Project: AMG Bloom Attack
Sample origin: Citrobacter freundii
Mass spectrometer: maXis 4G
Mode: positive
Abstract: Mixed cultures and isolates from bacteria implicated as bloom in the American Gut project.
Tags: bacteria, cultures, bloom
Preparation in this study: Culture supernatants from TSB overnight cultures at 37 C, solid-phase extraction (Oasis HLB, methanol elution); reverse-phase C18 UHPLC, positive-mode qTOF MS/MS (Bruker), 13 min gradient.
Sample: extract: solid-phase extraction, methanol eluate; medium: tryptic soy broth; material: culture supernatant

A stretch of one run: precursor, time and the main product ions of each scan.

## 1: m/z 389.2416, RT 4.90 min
{"mz_values": [166.1411,167.1107,197.0416,207.0947,209.0760,223.1410,224.1400,225.1187,226.1198,227.1026,265.1085,283.1151,285.1001,299.1591], "intensity_values": [25,25,19,20,24,74,17,100,26,21,17,17,28,61]}

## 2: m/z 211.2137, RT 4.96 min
{"mz_values": [82.0896,98.0897,114.1249,116.0768,137.1133,138.1774,139.1783,150.1662,154.1244,154.9466,156.2004,183.2089,185.2300,211.2153], "intensity_values": [1,8,4,1,3,4,1,2,6,1,1,8,2,100]}

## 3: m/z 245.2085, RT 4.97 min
{"mz_values": [98.0930,120.1178,135.1275,149.0069,154.1204,168.1409,174.1902,184.1119,212.2113,220.8908,223.1475,232.7410,239.2240,245.2088], "intensity_values": [10,32,5,6,10,6,7,6,10,7,6,6,6,100]}

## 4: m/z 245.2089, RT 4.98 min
{"mz_values": [84.0392,99.0931,104.0744,109.1364,120.1207,121.1254,154.1229,167.0794,172.1682,207.2114,211.1554,220.9769,230.1163,245.2082], "intensity_values": [9,11,8,14,66,18,32,9,12,13,9,8,13,100]}

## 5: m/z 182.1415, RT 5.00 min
{"mz_values": [84.9878,96.0969,97.1006,119.0812,127.1631,134.0490,138.1114,140.1006,140.1143,153.1883,155.1682,155.2045,164.1220,169.1145], "intensity_values": [29,28,25,27,52,23,33,25,23,100,85,23,56,52]}

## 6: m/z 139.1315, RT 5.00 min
{"mz_values": [83.8719,93.0674,96.0962,108.1035,109.1109,117.0448,120.0874,121.1138,124.1574,130.0911,139.1299], "intensity_values": [4,7,10,10,28,6,11,100,14,10,99]}

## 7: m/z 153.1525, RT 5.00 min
{"mz_values": [107.0943,122.1252,123.1345,135.1342,140.0760,153.1525], "intensity_values": [8,7,11,12,8,100]}

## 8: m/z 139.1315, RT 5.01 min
{"mz_values": [93.0761,97.0596,109.1036,117.0159,120.0823,121.1171,124.1029,139.1312], "intensity_values": [3,4,4,4,3,32,3,100]}

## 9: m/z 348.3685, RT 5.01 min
{"mz_values": [103.0830,120.1198,121.1226,145.1104,166.1402,167.1441,183.2381,184.2377,189.0679,222.9758,232.1998,302.6994,323.7962,348.3688], "intensity_values": [6,80,16,6,100,9,5,6,6,5,5,4,5,7]}

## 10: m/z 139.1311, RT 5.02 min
{"mz_values": [96.0988,108.1015,109.1073,110.0984,110.1165,121.1143,122.1214,122.9206,139.1319], "intensity_values": [4,4,12,3,2,32,3,2,100]}

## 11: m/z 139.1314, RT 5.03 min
{"mz_values": [94.0926,95.0785,108.0971,108.9374,109.1102,111.0045,121.0771,121.1158,127.0414,139.1308], "intensity_values": [3,4,3,2,17,3,3,23,3,100]}

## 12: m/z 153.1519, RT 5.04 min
{"mz_values": [77.0581,83.0822,92.0801,110.0948,122.1238,123.1303,135.1351,136.1503,137.1160,153.1524], "intensity_values": [10,6,9,9,14,33,39,5,7,100]}

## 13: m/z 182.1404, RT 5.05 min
{"mz_values": [114.0055,135.1356,138.1133,140.1119,148.1404,150.0492,153.1881,154.1919,161.0522,163.1401,164.1235,165.1293,165.1575,182.1406], "intensity_values": [7,8,8,13,8,7,14,9,8,10,14,8,11,100]}

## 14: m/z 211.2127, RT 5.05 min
{"mz_values": [86.1227,98.0928,113.1143,114.1256,127.1307,134.1299,138.1709,139.1749,153.1219,154.1243,155.1317,155.2014,183.2074,211.2128], "intensity_values": [18,8,2,8,3,2,9,2,3,7,2,5,9,100]}

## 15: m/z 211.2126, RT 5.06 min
{"mz_values": [86.1234,93.0737,98.0894,114.1276,138.1705,153.1266,154.1234,166.1750,167.2065,183.2110,184.2095,194.1817,195.1738,211.2118], "intensity_values": [11,2,12,3,7,2,10,5,2,11,2,3,2,100]}

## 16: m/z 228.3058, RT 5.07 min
{"mz_values": [84.0698,86.1201,102.1238,125.1097,129.1447,130.1258,153.1549,181.1517,182.0358,184.1586,197.1933,199.2351,211.1718,211.1914], "intensity_values": [19,30,19,27,22,19,18,100,19,22,21,17,20,19]}

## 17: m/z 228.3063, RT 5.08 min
{"mz_values": [86.1226,117.9994,125.0923,125.1106,139.0886,147.9991,157.0664,181.1566,183.1596,185.0883,199.2436,205.0323,205.0630,211.1747], "intensity_values": [68,17,16,32,16,18,18,100,22,22,40,22,18,47]}

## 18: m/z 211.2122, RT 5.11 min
{"mz_values": [86.1226,87.1243,98.0900,114.1275,137.1140,138.1711,154.1207,155.1278,155.2003,159.8686,175.1831,183.2080,205.1108,211.2109], "intensity_values": [17,3,11,4,2,6,5,1,3,2,2,5,1,100]}

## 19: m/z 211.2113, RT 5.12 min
{"mz_values": [86.1229,98.0905,113.1062,114.1250,138.1678,139.1753,141.1568,154.1222,155.1889,166.1684,183.1779,183.2071,184.2086,211.2117], "intensity_values": [15,9,1,2,2,2,1,6,1,1,2,5,2,100]}

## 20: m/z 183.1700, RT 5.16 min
{"mz_values": [86.1236,94.0958,107.1052,122.1206,124.0491,124.0708,140.1113,140.1390,144.0412,153.1479,155.1689,157.1784,164.1217,165.1250], "intensity_values": [100,40,57,53,41,60,69,47,43,43,85,46,65,65]}

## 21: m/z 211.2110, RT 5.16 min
{"mz_values": [84.1062,86.1223,98.0898,113.0048,138.1703,154.1251,155.1220,155.1977,183.2066,184.2041,190.0963,193.1831,194.1896,211.2116], "intensity_values": [1,12,2,1,8,6,2,2,8,2,1,3,2,100]}

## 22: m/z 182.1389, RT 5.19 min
{"mz_values": [95.1164,112.0987,123.1276,133.1141,136.1469,138.1216,140.1154,153.1883,155.1707,159.0242,160.0180,164.1234,169.1107,182.1391], "intensity_values": [12,10,8,10,12,11,24,26,16,14,9,14,12,100]}

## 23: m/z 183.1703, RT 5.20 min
{"mz_values": [79.0435,84.9949,96.0733,108.1004,130.9978,136.1226,140.1119,155.1665,155.2002,156.0221,156.1670,160.1069,164.1248,183.1697], "intensity_values": [13,13,21,16,30,16,24,36,16,15,15,17,31,100]}

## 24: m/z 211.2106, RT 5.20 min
{"mz_values": [86.1222,98.0910,114.1241,123.1331,125.1178,138.1688,147.1129,153.1160,154.1197,164.1644,183.2066,184.2099,187.1814,211.2107], "intensity_values": [28,11,3,1,2,8,2,4,2,2,5,1,2,100]}

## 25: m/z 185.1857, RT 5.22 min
{"mz_values": [86.1221,112.1480,117.0621,128.0837,133.0069,135.0033,149.0421,155.0595,157.1786,161.1191,167.1171,173.1337,180.0697,185.1850], "intensity_values": [32,29,15,21,23,20,17,13,17,39,22,31,14,100]}

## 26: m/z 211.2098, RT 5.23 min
{"mz_values": [86.1227,94.0905,97.1346,98.0902,112.0902,114.1244,138.1695,154.1215,155.2017,165.1229,168.1926,183.2074,184.2113,211.2098], "intensity_values": [17,1,2,6,2,2,4,5,3,2,2,9,2,100]}

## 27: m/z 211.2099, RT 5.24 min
{"mz_values": [86.1227,98.0896,99.0941,114.1258,125.1071,138.1718,141.1446,152.9244,154.1179,154.1730,183.2054,189.1640,194.1761,211.2101], "intensity_values": [17,4,2,2,2,6,1,1,6,1,8,1,3,100]}

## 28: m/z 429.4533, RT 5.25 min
{"mz_values": [110.1026,124.1152,139.1687,147.1229,185.1917,186.9947,196.1639,205.1622,217.1920,244.2080,273.1594,326.8683,367.2072,429.4502], "intensity_values": [6,5,7,7,5,5,7,6,8,22,5,6,5,100]}

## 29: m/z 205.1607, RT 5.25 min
{"mz_values": [115.0876,117.0896,118.1010,130.1051,132.1216,142.1072,143.1163,144.1266,146.1049,159.1404,170.1126,188.1290,189.1345,205.1607], "intensity_values": [4,4,20,8,12,4,9,11,34,13,4,100,9,8]}

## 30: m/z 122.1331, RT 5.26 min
{"mz_values": [79.0202,79.0829,94.0699,104.0849,105.1019,117.9972], "intensity_values": [4,8,6,4,100,13]}

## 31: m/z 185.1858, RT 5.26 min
{"mz_values": [86.1219,116.0990,132.1223,144.1234,149.0091,151.0482,153.1161,154.0909,157.1817,161.1162,164.1291,173.1347,175.1385,185.1875], "intensity_values": [12,12,12,12,13,13,12,12,30,25,15,14,15,100]}

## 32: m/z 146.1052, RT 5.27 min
{"mz_values": [115.0741,118.1035,119.1064,123.9979,132.0029,144.0921,146.1032], "intensity_values": [11,71,20,8,8,5,100]}

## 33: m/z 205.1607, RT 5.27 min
{"mz_values": [115.0905,117.0948,118.1016,130.1049,132.1203,142.1090,143.1164,144.1248,146.1045,159.1403,170.1129,188.1292,189.1329,205.1585], "intensity_values": [4,3,17,4,7,4,8,13,37,11,4,100,10,6]}

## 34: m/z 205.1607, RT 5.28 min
{"mz_values": [115.0890,117.0946,118.1011,130.1048,132.1207,142.1116,143.1187,144.1248,146.1045,147.1085,159.1403,188.1287,189.1313,205.1602], "intensity_values": [8,5,18,4,3,3,4,7,27,3,7,100,6,4]}

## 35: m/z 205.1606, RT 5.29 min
{"mz_values": [115.0896,117.0929,118.1006,119.1029,132.1207,143.1156,144.1227,145.1299,146.1051,147.1084,159.1420,160.1486,188.1282,189.1346], "intensity_values": [3,7,24,5,8,12,13,3,31,4,3,3,100,9]}

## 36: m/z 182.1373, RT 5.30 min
{"mz_values": [85.0998,87.9068,122.1235,125.1007,133.0778,136.1088,138.1075,140.9938,145.1085,153.1859,155.1684,164.1226,169.1087,182.1363], "intensity_values": [7,6,11,5,9,5,15,5,5,26,21,19,14,100]}

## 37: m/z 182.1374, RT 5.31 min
{"mz_values": [109.1068,112.0666,113.0003,128.9929,136.1398,139.1297,140.1128,149.0819,153.1851,155.1627,162.1043,164.1210,166.1550,182.1358], "intensity_values": [10,8,6,6,8,7,10,8,15,15,7,21,8,100]}

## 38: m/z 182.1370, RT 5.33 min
{"mz_values": [84.1038,85.1000,86.1190,95.0927,111.0771,127.1580,138.0916,140.1136,153.1846,155.1610,163.1649,169.0869,180.1349,182.1357], "intensity_values": [8,19,8,9,11,21,14,24,12,21,10,13,9,100]}

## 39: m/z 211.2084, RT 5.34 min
{"mz_values": [86.1222,98.0872,109.0838,114.1252,133.0496,136.1409,138.1712,154.1227,155.1216,155.2021,183.2100,185.1176,196.1846,211.2097], "intensity_values": [17,3,1,3,2,1,3,3,2,2,3,1,3,100]}

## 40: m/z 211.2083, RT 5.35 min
{"mz_values": [84.1072,86.1232,98.0883,114.1246,115.1305,126.1144,138.1682,142.1461,154.1216,155.1298,155.2010,166.1753,183.1999,211.2083], "intensity_values": [3,13,7,3,1,3,5,1,6,2,1,2,4,100]}

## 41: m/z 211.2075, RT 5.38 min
{"mz_values": [86.1216,98.0880,112.0616,114.1232,130.1067,138.1694,153.1115,154.1179,155.1956,167.0945,183.2042,185.1224,203.1002,211.2080], "intensity_values": [23,11,2,7,2,4,2,8,2,2,7,2,2,100]}

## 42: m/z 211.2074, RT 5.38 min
{"mz_values": [80.9727,84.9860,86.1203,98.0883,114.1248,134.1096,154.1174,155.1256,166.1760,167.1216,183.2075,184.2103,185.1674,211.2083], "intensity_values": [1,3,13,9,4,1,7,1,2,2,6,1,1,100]}

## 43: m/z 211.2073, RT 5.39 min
{"mz_values": [74.9548,86.1213,98.0876,113.0135,114.1243,115.1208,127.1151,138.1696,154.1180,155.2026,180.1344,183.2032,194.1734,211.2063], "intensity_values": [2,10,11,2,2,2,1,2,8,4,2,8,1,100]}

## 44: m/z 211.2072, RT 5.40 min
{"mz_values": [86.1213,86.9627,98.0876,114.1252,134.0994,138.1668,141.1485,154.1176,167.2013,169.1028,183.2040,185.2282,195.1309,211.2074], "intensity_values": [13,1,4,2,1,1,1,5,1,1,5,1,1,100]}

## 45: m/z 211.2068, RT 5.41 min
{"mz_values": [86.1211,98.0874,114.1285,127.1307,136.1374,138.1694,154.1233,155.1996,183.2019,184.2079,186.9958,189.1440,202.1460,211.2076], "intensity_values": [15,10,2,2,2,6,4,2,6,5,2,2,3,100]}

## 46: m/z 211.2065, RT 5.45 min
{"mz_values": [86.1214,87.1205,98.0883,114.1243,138.1678,146.1378,154.1183,155.1992,156.1361,166.1760,180.1375,183.2029,209.2205,211.2064], "intensity_values": [15,2,9,6,7,2,2,7,2,2,2,7,2,100]}

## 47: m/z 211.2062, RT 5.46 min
{"mz_values": [86.1211,98.0891,108.0902,114.0897,114.1245,126.1168,138.1674,139.1703,154.1198,155.1233,167.1634,167.2048,183.2037,211.2062], "intensity_values": [18,14,2,2,3,2,4,2,6,2,2,3,7,100]}

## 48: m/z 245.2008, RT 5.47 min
{"mz_values": [84.1042,103.0811,117.0555,119.1018,120.1152,140.0409,154.1162,177.1596,184.1014,203.1990,212.2226,221.2456,226.2554,245.1996], "intensity_values": [13,9,12,10,43,9,25,9,9,13,17,12,9,100]}

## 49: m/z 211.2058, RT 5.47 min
{"mz_values": [86.1205,87.1220,98.0876,114.1231,136.1384,138.1660,139.1556,139.1782,154.1177,155.1984,156.1978,183.2007,195.1483,211.2073], "intensity_values": [23,2,10,5,2,3,2,2,6,6,2,9,2,100]}

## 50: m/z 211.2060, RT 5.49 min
{"mz_values": [86.1216,87.1248,98.0874,112.0573,114.1239,129.1384,138.1684,155.1985,156.1993,167.2035,183.2059,184.2071,185.2177,211.2060], "intensity_values": [12,1,6,1,5,1,2,4,2,1,3,2,2,100]}

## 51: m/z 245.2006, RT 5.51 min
{"mz_values": [84.1015,98.0871,103.0797,120.1152,121.1181,130.0739,131.0918,154.1194,171.0620,207.2030,212.2041,217.1977,235.1891,245.1985], "intensity_values": [11,11,18,33,17,12,11,17,12,11,12,21,13,100]}

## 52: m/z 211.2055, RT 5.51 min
{"mz_values": [86.1225,98.0897,114.1274,126.1156,128.0793,140.1754,145.0606,148.1607,149.1636,154.1164,155.2031,180.1190,183.2005,211.2051], "intensity_values": [11,4,2,1,2,1,1,1,2,4,2,1,7,100]}

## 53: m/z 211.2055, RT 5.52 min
{"mz_values": [86.1201,97.0917,98.0905,138.1827,149.9875,151.0818,153.1147,154.1224,155.1975,165.1142,183.2042,184.1868,187.1319,211.2052], "intensity_values": [12,3,3,2,2,1,2,2,2,2,4,1,1,100]}

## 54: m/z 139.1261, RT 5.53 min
{"mz_values": [109.1051,117.0063,120.0993,121.0909,121.1083,139.1266], "intensity_values": [12,9,6,5,26,100]}

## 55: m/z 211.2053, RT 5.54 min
{"mz_values": [86.1200,87.1239,98.0874,114.1234,121.1275,138.1640,148.1383,153.1121,154.1173,166.1692,178.1606,183.1998,184.0402,211.2059], "intensity_values": [23,3,9,5,2,7,2,3,4,2,2,11,3,100]}

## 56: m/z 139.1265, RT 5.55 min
{"mz_values": [96.0953,109.1066,116.0344,121.0746,121.1101,126.0795,133.0081,139.1255], "intensity_values": [5,13,5,4,28,6,4,100]}

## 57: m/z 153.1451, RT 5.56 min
{"mz_values": [93.0600,107.0933,110.0888,110.1175,122.1182,133.1221,135.1257,153.1464], "intensity_values": [10,7,11,5,5,8,18,100]}

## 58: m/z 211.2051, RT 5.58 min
{"mz_values": [86.1198,98.0894,114.1246,138.1639,140.0784,151.0791,151.1677,154.1158,155.2009,169.1472,182.1921,183.1997,194.1704,211.2046], "intensity_values": [15,5,4,2,2,2,2,4,2,1,2,4,2,100]}

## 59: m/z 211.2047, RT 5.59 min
{"mz_values": [86.1208,87.1243,89.0875,98.0885,138.1796,153.1103,154.1137,155.1963,164.1606,166.1691,168.1852,183.2013,184.2164,211.2036], "intensity_values": [9,2,2,10,2,2,7,3,2,2,2,15,2,100]}

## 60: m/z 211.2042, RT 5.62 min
{"mz_values": [81.0569,86.1193,87.1212,114.1248,119.0948,138.1687,154.1172,155.1960,167.0791,168.2020,183.1990,191.1391,207.0794,211.2044], "intensity_values": [2,28,5,2,2,6,8,3,2,3,3,2,2,100]}
